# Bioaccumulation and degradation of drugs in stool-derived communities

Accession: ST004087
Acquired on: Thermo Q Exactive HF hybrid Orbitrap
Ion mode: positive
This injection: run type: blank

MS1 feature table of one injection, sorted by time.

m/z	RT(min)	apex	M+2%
196.1546	2.45	4.7e4	-
159.1491	2.45	4.7e4	-
213.1234	2.45	4.6e4	-
212.0917	2.45	4.5e4	-
196.1874	2.45	3.8e4	-
212.1490	2.45	2.9e4	-
202.0725	2.46	2.1e5	-
77.0395	2.46	1.2e5	-
118.0913	2.46	9.4e4	-
138.0550	2.46	8.3e4	-
118.1098	2.46	7.4e4	-
196.2211	2.46	6.4e4	-
197.1675	2.46	6.2e4	-
348.0029	2.46	5.6e4	-
117.0911	2.46	4.7e4	-
160.0230	2.46	4.5e4	-
245.1286	2.46	3.7e4	-
236.9387	2.46	1.4e5	-
254.9492	2.46	6.0e4	-
120.0907	2.46	5.6e4	-
225.0982	2.46	3.8e4	-
64.0163	2.47	5.3e5	-
87.0444	2.47	2.3e5	-
92.0710	2.47	1.5e5	-
245.1861	2.47	4.1e4	-
251.8885	2.47	3.5e4	-
181.0972	2.47	2.8e4	-
160.9856	2.48	1.2e5	-
145.0971	2.48	9.9e4	-
199.9173	2.48	7.7e4	-
314.8498	2.48	6.5e4	-
214.1095	2.48	6.3e4	-
199.9883	2.48	3.6e4	-
306.9154	2.48	3.2e4	-
211.1077	2.48	2.8e4	-
163.0866	2.48	2.5e4	-
209.9461	2.48	3.3e5	-
355.8763	2.48	1.2e5	-
97.9691	2.48	1.1e5	-
167.0128	2.48	1.1e5	-
